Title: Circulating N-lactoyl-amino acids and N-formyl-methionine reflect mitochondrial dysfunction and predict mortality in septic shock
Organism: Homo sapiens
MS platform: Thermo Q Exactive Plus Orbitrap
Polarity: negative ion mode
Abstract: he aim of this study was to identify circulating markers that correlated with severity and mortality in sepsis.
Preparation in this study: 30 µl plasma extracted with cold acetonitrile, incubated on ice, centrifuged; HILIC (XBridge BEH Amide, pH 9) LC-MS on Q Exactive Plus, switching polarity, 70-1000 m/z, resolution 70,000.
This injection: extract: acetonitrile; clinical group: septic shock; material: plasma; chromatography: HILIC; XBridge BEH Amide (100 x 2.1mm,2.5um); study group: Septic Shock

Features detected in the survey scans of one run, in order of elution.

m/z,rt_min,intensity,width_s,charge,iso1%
302.047,1.63,8.1e4,8,-,-
138.056,1.65,9.5e5,12,1,13
181.087,1.65,9.3e5,7,-,-
237.077,1.65,7.0e5,12,1,17
165.056,1.65,6.4e5,6,-,-
498.290,1.65,4.1e5,6,1,32
177.092,1.65,3.9e5,7,-,-
126.996,1.65,3.4e5,7,-,-
428.150,1.65,1.7e5,5,-,-
108.045,1.65,1.7e5,12,-,-
139.076,1.65,1.4e5,16,-,-
149.025,1.65,1.3e5,7,-,-
468.054,1.65,1.3e5,5,-,-
156.933,1.65,9.2e4,7,-,-
74.025,1.65,7.6e4,35,-,-
110.025,1.65,6.2e4,32,-,-
433.117,1.67,7.6e5,6,1,23
263.129,1.67,6.7e5,6,1,18
185.001,1.67,5.4e5,6,-,-
222.114,1.67,4.4e5,6,-,-
424.119,1.67,3.6e5,7,-,-
211.059,1.67,2.1e5,13,-,-
361.056,1.67,1.8e5,6,-,-
247.083,1.67,1.7e5,5,-,-
186.998,1.67,1.6e5,5,-,-
266.086,1.67,1.4e5,5,-,-
428.229,1.67,9.2e4,7,-,-
228.205,1.67,9.1e4,6,-,-
167.066,1.67,7.3e4,27,-,-
426.214,1.67,7.1e4,7,-,-
211.044,1.67,5.7e4,12,-,-
553.011,1.69,6.3e5,5,1,21
395.007,1.69,3.0e5,5,-,-
457.026,1.69,2.9e5,5,-,-
397.004,1.69,2.2e5,6,-,-
525.070,1.69,2.1e5,5,-,-
178.051,1.69,2.1e5,12,-,-
557.004,1.69,1.9e5,5,-,-
626.346,1.69,1.8e5,6,-,-
177.040,1.69,1.6e5,11,-,-
527.067,1.69,1.6e5,5,-,-
481.281,1.69,1.5e5,5,-,-
284.113,1.69,1.3e5,5,-,-
305.125,1.69,1.2e5,25,-,-
161.024,1.69,1.1e5,11,-,-
819.552,1.69,8.6e4,9,-,-
110.976,1.69,7.1e4,12,-,-
259.011,1.69,7.1e4,13,-,-
209.014,1.69,4.6e4,11,-,-
458.003,1.71,9.8e5,7,1,16
215.010,1.71,8.7e5,6,1,9
602.347,1.71,6.9e5,5,1,35
502.056,1.71,4.7e5,4,-,-
455.029,1.71,2.9e5,6,-,-
461.997,1.71,2.8e5,7,-,-
565.362,1.71,2.5e5,5,-,-
563.347,1.71,2.3e5,5,-,-
568.363,1.71,1.0e5,5,-,-
585.332,1.71,9.3e4,4,-,-
241.974,1.71,8.5e4,7,-,-
281.977,1.71,6.8e4,15,-,-
510.253,1.71,5.4e4,5,-,-
125.036,1.71,5.2e4,9,-,-
537.331,1.73,8.6e5,6,1,31
524.278,1.73,5.1e5,6,1,29
557.321,1.73,4.9e5,6,1,25
480.310,1.73,4.7e5,6,1,31
449.255,1.73,2.8e5,6,-,-
561.331,1.73,1.9e5,6,-,-
556.326,1.73,1.6e5,5,-,-
581.321,1.73,1.2e5,5,-,-
583.337,1.73,1.1e5,5,-,-
369.148,1.73,7.7e4,5,-,-
287.612,1.73,6.8e4,7,-,-
847.583,1.73,4.2e4,6,-,-
255.631,1.75,7.2e5,6,2,27
146.966,1.75,6.7e5,7,-,-
500.279,1.75,5.3e5,6,1,31
478.294,1.75,3.9e5,6,1,24
328.162,1.75,1.6e5,6,2,31
552.331,1.75,1.4e5,5,-,-
540.331,1.75,1.2e5,5,-,-
247.003,1.75,7.0e4,6,-,-
129.073,1.75,6.8e4,11,-,-
267.091,1.75,5.0e4,12,-,-
248.112,1.77,5.5e5,12,-,-
394.056,1.77,1.8e5,7,-,-
122.025,1.77,9.0e4,31,-,-
165.041,1.77,4.2e4,11,-,-
371.172,1.77,4.0e4,6,-,-
106.041,1.77,3.9e4,6,-,-
113.097,1.79,9.5e5,6,-,-
85.005,1.79,7.0e5,20,-,-
476.278,1.79,4.0e5,7,1,26
268.040,1.79,1.3e5,12,-,-
367.116,1.79,5.3e4,5,-,-
179.058,1.80,7.1e5,14,-,-
452.278,1.80,2.4e5,6,-,-
536.214,1.80,9.8e4,5,-,-
235.101,1.80,8.1e4,11,-,-
216.034,1.80,7.1e4,8,-,-
191.056,1.80,5.9e4,8,-,-
115.003,1.80,5.9e4,6,-,-
202.087,1.80,5.1e4,11,-,-
158.090,1.80,4.8e4,6,-,-
129.031,1.82,4.4e5,8,-,-
117.030,1.82,4.0e5,9,-,-
438.138,1.82,2.5e5,8,-,-
95.025,1.82,2.4e5,57,-,-
169.018,1.82,1.7e5,9,-,-
129.006,1.82,1.5e5,9,-,-
648.224,1.82,1.4e5,13,1,61
483.223,1.82,1.3e5,8,-,-
135.045,1.82,8.4e4,20,-,-
733.550,1.82,7.0e4,5,-,-
136.892,1.82,6.6e4,9,-,-
85.030,1.84,2.3e5,23,-,-
177.122,1.84,2.1e5,6,-,-
211.084,1.84,1.3e5,15,-,-
223.065,1.84,7.7e4,11,-,-
203.997,1.84,5.7e4,11,-,-
187.098,1.84,5.6e4,19,-,-
153.019,1.84,5.4e4,9,-,-
199.018,1.84,5.1e4,7,-,-
78.706,1.86,1.0e6,6,-,-
511.165,1.86,9.2e5,18,1,28
156.024,1.86,5.7e5,12,-,-
582.201,1.86,3.9e5,10,1,37
749.175,1.86,3.0e5,9,1,35
134.007,1.86,2.5e5,16,-,-
213.045,1.86,2.1e5,14,-,-
331.062,1.86,2.1e5,10,-,-
127.076,1.86,1.8e5,18,-,-
130.066,1.86,1.5e5,12,-,-
80.965,1.86,1.3e5,9,-,-
427.270,1.86,1.1e5,11,-,-
434.120,1.86,1.0e5,5,-,-
133.051,1.86,9.5e4,12,-,-
179.038,1.86,9.3e4,23,-,-
243.992,1.86,8.0e4,11,-,-
288.620,1.86,6.9e4,8,-,-
95.014,1.86,6.9e4,9,-,-
180.061,1.86,5.8e4,12,-,-
471.198,1.88,9.6e5,10,1,24
73.030,1.88,7.5e5,8,-,-
488.160,1.88,3.2e5,10,-,-
108.020,1.88,3.0e5,10,-,-
212.037,1.88,2.9e5,12,-,-
249.114,1.88,2.8e5,19,-,-
117.019,1.88,2.2e5,14,-,-
685.230,1.88,1.5e5,6,-,-
341.035,1.88,1.4e5,16,-,-
353.067,1.88,1.3e5,8,-,-
425.077,1.88,1.2e5,9,-,-
753.170,1.88,1.2e5,5,-,-
165.019,1.88,1.2e5,11,-,-
353.261,1.88,1.1e5,7,-,-
539.091,1.88,1.1e5,8,-,-
184.019,1.88,8.7e4,12,-,-
135.987,1.88,8.4e4,12,-,-
211.030,1.90,5.5e5,13,-,-
222.992,1.90,2.3e5,12,-,-
268.998,1.90,1.9e5,10,-,-
149.061,1.90,1.8e5,19,-,-
103.004,1.90,1.6e5,10,-,-
353.939,1.90,1.3e5,12,-,-
168.981,1.90,1.1e5,12,-,-
138.020,1.90,8.1e4,28,-,-
706.698,1.90,7.6e4,6,-,-
216.013,1.90,5.9e4,6,-,-
188.072,1.92,5.2e5,19,-,-
394.098,1.92,3.5e5,16,-,-
391.286,1.92,2.8e5,32,1,21
78.818,1.92,2.5e5,8,-,-
75.009,1.92,2.4e5,10,-,-
531.208,1.92,7.7e4,7,-,-
76.970,1.92,5.5e4,14,-,-
711.341,1.94,2.7e5,33,-,-
116.080,1.94,1.5e5,13,-,-
176.834,1.94,1.4e5,33,-,-
469.207,1.94,1.2e5,10,-,-
426.099,1.94,7.2e4,7,-,-
160.040,1.96,1.0e5,14,-,-
73.804,1.96,8.7e4,8,-,-
315.090,1.96,7.2e4,14,-,-
298.075,1.96,7.0e4,12,-,-
145.087,1.98,1.1e5,18,-,-
312.055,1.98,1.1e5,18,-,-
83.014,1.98,5.7e4,12,-,-
177.122,2.00,2.9e5,12,-,-
71.014,2.00,2.7e5,14,-,-
95.014,2.00,1.3e5,18,-,-
147.045,2.00,8.2e4,7,-,-
252.070,2.02,7.2e5,27,-,-
707.379,2.02,4.7e5,10,-,-
353.084,2.02,3.7e5,16,-,-
242.176,2.02,2.7e5,22,-,-
115.003,2.02,2.3e5,13,-,-
745.284,2.02,1.4e5,22,-,-
90.010,2.02,1.2e5,30,-,-
